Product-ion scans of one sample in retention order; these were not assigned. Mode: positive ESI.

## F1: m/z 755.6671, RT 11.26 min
<peaks>
82.9308 (22)
161.0631 (16)
190.0114 (17)
254.8168 (17)
256.8143 (31)
363.7133 (17)
374.7340 (19)
427.7392 (16)
430.6933 (45)
432.6917 (72)
434.6901 (41)
486.6677 (29)
488.6577 (100)
490.6502 (92)
490.7724 (17)
511.2794 (17)
539.7028 (17)
541.6644 (17)
542.6848 (17)
543.6608 (17)
544.6126 (25)
546.6179 (23)
</peaks>

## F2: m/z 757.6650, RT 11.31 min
<peaks>
196.8614 (16)
233.0185 (27)
254.8164 (26)
256.8186 (29)
256.8603 (15)
352.8834 (15)
359.0154 (17)
372.7348 (46)
374.7255 (18)
378.7226 (21)
388.7204 (20)
428.6899 (19)
430.7000 (32)
432.6915 (41)
434.6908 (38)
486.6581 (31)
488.6550 (66)
489.6794 (15)
490.6500 (100)
492.6521 (60)
546.6160 (23)
548.6067 (19)
</peaks>

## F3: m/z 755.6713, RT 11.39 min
<peaks>
196.8620 (19)
198.8540 (14)
254.8177 (19)
256.8175 (16)
258.8091 (25)
370.7379 (28)
372.7315 (28)
376.7379 (20)
387.1804 (14)
428.6996 (16)
430.7036 (34)
432.6978 (43)
477.2425 (15)
485.6939 (21)
486.6556 (28)
488.6579 (100)
490.6557 (41)
492.6519 (36)
514.6752 (14)
531.4691 (13)
541.6565 (16)
546.6190 (33)
</peaks>

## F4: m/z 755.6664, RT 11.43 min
<peaks>
190.0198 (16)
198.8537 (20)
254.8238 (21)
256.8142 (18)
258.8088 (27)
316.7722 (16)
333.0579 (14)
370.7438 (17)
372.7372 (50)
374.7227 (27)
428.6970 (21)
430.6934 (30)
432.6957 (56)
434.6859 (16)
461.4202 (15)
486.6606 (57)
487.6915 (14)
488.6537 (100)
490.6553 (48)
540.7104 (16)
547.1780 (13)
642.5964 (18)
</peaks>

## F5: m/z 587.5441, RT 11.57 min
<peaks>
124.0719 (22)
147.0071 (15)
150.0912 (18)
193.0862 (19)
196.8561 (18)
198.8557 (19)
199.9499 (17)
208.8884 (23)
211.0142 (17)
235.9594 (18)
284.8956 (17)
297.1886 (19)
304.2589 (15)
315.1243 (18)
351.8221 (26)
361.1716 (18)
405.2751 (16)
415.2889 (18)
460.3202 (17)
470.2552 (17)
531.2676 (18)
587.5444 (100)
</peaks>

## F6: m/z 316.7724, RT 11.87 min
<peaks>
80.9310 (73)
102.9979 (49)
105.0581 (35)
137.0832 (61)
138.8977 (37)
140.8907 (100)
161.0876 (38)
213.1040 (44)
219.1661 (43)
231.1325 (44)
247.0811 (39)
257.1657 (45)
258.0846 (41)
259.0916 (56)
259.1364 (70)
272.1605 (43)
273.1485 (35)
279.1442 (46)
290.1140 (41)
293.0367 (37)
297.1447 (52)
315.1956 (51)
</peaks>

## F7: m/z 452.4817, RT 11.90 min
<peaks>
80.9323 (11)
124.0811 (12)
140.8965 (9)
148.9273 (9)
149.0874 (9)
156.1628 (9)
161.0095 (10)
200.0348 (10)
202.2000 (12)
213.0034 (9)
228.2332 (20)
256.2617 (10)
256.8089 (11)
268.1060 (10)
293.0879 (10)
325.1122 (12)
335.1895 (10)
337.1042 (10)
365.1426 (12)
415.2212 (9)
425.3113 (9)
452.4793 (100)
</peaks>

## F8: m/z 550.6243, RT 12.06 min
<peaks>
99.0773 (10)
152.0025 (12)
152.9328 (10)
162.9884 (16)
169.0332 (11)
176.0517 (9)
196.8621 (17)
198.8522 (10)
219.9972 (9)
222.8548 (9)
238.1456 (10)
243.1259 (10)
254.0419 (9)
261.0797 (10)
299.1120 (11)
305.1623 (10)
314.7798 (12)
316.7580 (11)
372.8757 (9)
547.3635 (9)
549.0191 (10)
550.6277 (100)
</peaks>

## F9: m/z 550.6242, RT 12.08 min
<peaks>
134.9918 (7)
138.8947 (6)
147.0062 (9)
189.0175 (7)
190.0164 (5)
191.1333 (6)
198.8572 (7)
200.8512 (5)
200.8850 (7)
201.0316 (7)
215.9849 (7)
224.0523 (5)
230.9123 (6)
233.0126 (6)
250.9242 (5)
256.8133 (11)
283.8440 (6)
336.9973 (6)
394.1724 (6)
548.4741 (6)
548.8373 (6)
550.6262 (100)
</peaks>

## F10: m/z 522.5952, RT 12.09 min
<peaks>
98.9111 (17)
126.9612 (10)
129.0801 (13)
140.8929 (19)
146.9977 (12)
147.9948 (12)
149.0560 (12)
162.9934 (20)
190.9080 (13)
233.0833 (12)
238.2438 (11)
256.8162 (26)
260.8099 (11)
268.2625 (15)
268.2885 (13)
286.3009 (10)
291.1074 (13)
299.1944 (10)
319.1825 (13)
348.9359 (13)
505.1519 (10)
522.5933 (100)
</peaks>

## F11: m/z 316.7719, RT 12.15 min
<peaks>
80.9318 (77)
107.0445 (77)
138.9020 (59)
140.8954 (65)
147.0414 (54)
149.0467 (76)
196.8591 (68)
197.0718 (59)
202.0029 (55)
214.0906 (63)
215.0545 (58)
219.1464 (67)
230.1303 (66)
231.1153 (66)
237.1091 (61)
256.0235 (72)
256.1130 (60)
260.1721 (54)
301.1342 (67)
315.1606 (71)
315.1737 (62)
315.2039 (100)
</peaks>

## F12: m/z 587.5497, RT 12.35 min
<peaks>
80.9344 (16)
96.9088 (19)
98.9075 (17)
103.9967 (16)
123.0672 (14)
123.9333 (15)
138.8969 (32)
168.0219 (15)
196.8632 (16)
198.8788 (19)
205.9009 (19)
206.8851 (14)
256.8116 (15)
270.7958 (15)
365.1858 (15)
390.9989 (17)
441.3055 (22)
459.3129 (16)
461.3345 (15)
470.8102 (19)
585.3992 (17)
587.5457 (100)
</peaks>

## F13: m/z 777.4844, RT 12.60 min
<peaks>
168.0295 (21)
190.0103 (16)
215.1505 (17)
216.9563 (15)
254.8202 (27)
256.8164 (100)
258.8126 (31)
273.1855 (15)
314.7729 (20)
317.0203 (15)
372.7256 (21)
374.7328 (30)
378.8653 (15)
428.6939 (16)
430.6936 (29)
432.6929 (14)
436.6870 (30)
455.7191 (15)
485.2693 (16)
486.6501 (14)
488.6561 (20)
610.5492 (14)
</peaks>

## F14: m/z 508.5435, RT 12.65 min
<peaks>
81.9012 (6)
125.0465 (7)
137.1230 (8)
138.9003 (8)
150.9993 (7)
171.0163 (7)
198.8519 (11)
223.0894 (6)
246.0733 (7)
250.1754 (7)
255.0855 (7)
256.2556 (10)
256.7997 (6)
276.0315 (7)
282.2722 (6)
284.2878 (6)
303.1862 (6)
331.0465 (8)
334.1135 (6)
335.1426 (7)
421.2344 (6)
508.5424 (100)
</peaks>

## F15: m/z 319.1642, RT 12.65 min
<peaks>
109.0634 (12)
121.0506 (11)
133.1320 (12)
149.1241 (16)
172.0812 (17)
174.1030 (12)
177.0348 (11)
197.0742 (14)
211.0978 (11)
212.1046 (12)
213.1055 (13)
214.1059 (12)
215.1124 (15)
217.0937 (16)
236.0969 (18)
237.1053 (33)
251.1385 (16)
259.0953 (14)
278.1341 (13)
279.1422 (14)
288.1169 (12)
319.1635 (100)
</peaks>

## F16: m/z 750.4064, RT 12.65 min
<peaks>
106.0388 (10)
254.8221 (15)
256.8174 (16)
368.2341 (12)
370.7364 (10)
372.7346 (22)
373.8515 (9)
374.7328 (21)
428.7051 (11)
430.6948 (32)
432.6946 (26)
479.7756 (11)
481.7021 (9)
488.6537 (13)
510.5659 (9)
540.7967 (10)
684.3402 (11)
709.3798 (100)
710.3855 (51)
711.3787 (89)
712.3785 (20)
750.3962 (10)
</peaks>

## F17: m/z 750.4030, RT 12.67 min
<peaks>
254.8194 (8)
256.8094 (14)
258.8096 (7)
372.7337 (14)
374.7393 (11)
376.7359 (8)
393.2126 (7)
427.7275 (9)
428.6947 (13)
430.6888 (26)
432.6918 (22)
434.6909 (8)
440.7242 (7)
482.7422 (8)
488.6502 (11)
577.0186 (9)
652.5472 (7)
709.3752 (100)
709.5094 (8)
710.3785 (61)
711.3790 (53)
712.3824 (34)
</peaks>

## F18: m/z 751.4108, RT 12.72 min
<peaks>
173.1050 (14)
200.8496 (18)
205.0399 (13)
254.8173 (16)
256.8226 (35)
312.7738 (20)
370.7332 (15)
376.7290 (26)
428.6978 (39)
429.7295 (16)
430.6959 (33)
432.6908 (15)
463.0198 (14)
481.7097 (24)
485.6973 (20)
486.6755 (20)
488.6553 (42)
709.3776 (89)
710.3800 (100)
711.3844 (44)
712.3811 (23)
713.3836 (14)
</peaks>

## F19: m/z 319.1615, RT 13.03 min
<peaks>
107.0439 (10)
119.0527 (13)
122.1243 (12)
123.9724 (9)
136.0885 (11)
212.1006 (11)
213.1061 (58)
219.1187 (13)
235.1052 (12)
236.0989 (10)
237.0723 (12)
237.1088 (27)
238.0998 (16)
261.1081 (10)
262.1046 (15)
265.1547 (10)
277.1347 (10)
278.1284 (10)
279.1305 (9)
287.1247 (12)
317.1488 (11)
319.1606 (100)
</peaks>

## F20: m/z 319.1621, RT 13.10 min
<peaks>
107.0505 (7)
124.0791 (8)
167.0412 (6)
175.0711 (9)
212.1056 (10)
213.1075 (33)
214.1056 (8)
215.0892 (6)
236.1014 (11)
237.1094 (16)
238.0981 (12)
244.1033 (7)
246.0920 (9)
247.1191 (6)
249.1137 (7)
250.1282 (7)
252.1097 (7)
260.1024 (11)
263.1124 (7)
278.1289 (7)
303.1342 (7)
319.1630 (100)
</peaks>

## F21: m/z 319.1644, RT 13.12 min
<peaks>
91.0370 (10)
125.1003 (11)
132.0634 (12)
145.0930 (9)
199.1286 (10)
201.7913 (9)
212.0961 (21)
213.1066 (30)
218.1326 (9)
222.0887 (10)
236.1019 (19)
237.1077 (29)
238.1071 (24)
239.1057 (10)
261.1066 (10)
262.1138 (9)
278.1388 (24)
279.1411 (13)
287.1031 (10)
302.1368 (11)
317.1495 (16)
319.1631 (100)
</peaks>

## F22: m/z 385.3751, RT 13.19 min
<peaks>
97.0649 (15)
140.0599 (10)
147.0432 (8)
181.0430 (9)
197.0793 (12)
204.0897 (9)
237.1185 (14)
262.0923 (10)
263.9264 (8)
264.0911 (8)
264.1364 (11)
267.2633 (9)
277.1317 (9)
285.1377 (8)
287.1655 (12)
299.1629 (10)
303.1382 (9)
324.1627 (11)
324.2021 (9)
324.3230 (100)
333.1614 (11)
367.2002 (12)
</peaks>

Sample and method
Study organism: Porites
Instrument: maXis
Study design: Metabolomics of coral and algal interface samples, with Porites coral listed as the organism. Blanks and pooled QC runs are included.
Method: maXis QTOF
Dataset: Coral Interface Metabolomics
Tags: Coral
Repository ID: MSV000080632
